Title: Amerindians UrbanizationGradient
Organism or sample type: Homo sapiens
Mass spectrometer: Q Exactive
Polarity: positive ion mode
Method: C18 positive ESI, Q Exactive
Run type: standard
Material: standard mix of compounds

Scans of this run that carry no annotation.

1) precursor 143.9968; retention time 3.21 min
79.0181 100
88.0233 53
84.9599 26
122.0193 14
70.0129 13
56.9653 11
121.9662 11
102.9703 7

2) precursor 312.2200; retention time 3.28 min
248.9007 100
266.9110 71
192.9106 39
220.9063 31
187.1117 24
84.9598 24
288.9280 17
238.9162 17
210.9211 15
174.9005 8

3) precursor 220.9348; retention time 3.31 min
90.9768 100
106.0653 9
174.9847 8

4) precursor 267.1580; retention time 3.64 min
267.1566 100
87.0441 10
209.1178 9
136.0619 8
220.9058 7
91.0543 6
81.0699 6
95.0857 5
173.8198 5
249.1476 5

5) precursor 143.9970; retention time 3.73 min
79.0182 100
88.0233 56
84.9599 16
70.0130 15
56.9654 11
122.0194 11
121.9663 9

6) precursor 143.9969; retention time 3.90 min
79.0182 100
88.0233 53
70.0130 15
56.9654 11
84.9599 10
122.0194 8
121.9663 8

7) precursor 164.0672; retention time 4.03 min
100.0245 100
140.0300 45
139.9826 35
118.0351 34
164.0699 23
116.9663 16
142.0257 16
105.0336 7
140.9829 7
141.9787 6

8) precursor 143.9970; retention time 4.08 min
79.0182 100
88.0233 52
70.0129 15
56.9654 10
84.9599 9
121.9663 8
122.0194 7

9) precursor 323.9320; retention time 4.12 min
87.0442 100
232.9284 32
282.9043 15
279.0930 14
84.9602 11
250.9402 9
300.9209 8
59.0499 8
108.9450 8
168.0483 7

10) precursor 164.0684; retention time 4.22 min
100.0243 100
118.0350 41
140.0298 36
139.9826 27
164.0704 21
116.9661 12
142.0253 11
105.0336 6
82.0140 5
91.0543 4

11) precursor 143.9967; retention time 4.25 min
79.0181 100
88.0232 52
70.0129 14
56.9653 12
84.9598 9
121.9661 8
122.0192 7

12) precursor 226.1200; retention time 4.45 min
162.0076 100
84.9599 74
91.0544 58
143.9969 37
102.9704 14
180.0176 12
163.0018 12
90.9768 10
194.1064 10
226.1233 9

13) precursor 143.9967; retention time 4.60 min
79.0181 100
88.0232 49
70.0129 15
56.9653 11
121.9662 8
84.9599 4
122.0193 4

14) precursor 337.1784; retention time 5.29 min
337.1758 100
69.0701 16
131.0854 9
69.0452 8
129.0704 8
83.0858 8
109.1017 7
95.0858 7
97.1013 6
81.0702 6

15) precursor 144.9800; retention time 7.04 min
121.9662 100
62.9295 16
103.9556 11
144.9823 7

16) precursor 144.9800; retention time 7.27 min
121.9662 100
62.9295 16
103.9556 12
144.9823 6

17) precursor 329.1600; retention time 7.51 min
329.1569 100
107.9668 20
90.9767 14
283.1507 11
158.9646 3
175.9542 2
64.9776 1
139.8949 1
189.0144 1
127.0993 1

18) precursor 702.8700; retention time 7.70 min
226.9520 100
158.9644 50
90.9768 43
362.9268 16
294.9390 5

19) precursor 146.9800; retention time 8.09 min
123.9645 100
124.0150 57
88.9527 18
64.9277 15
97.0077 13
122.0194 13
84.9599 11
142.0256 11
105.9540 10
123.0229 7
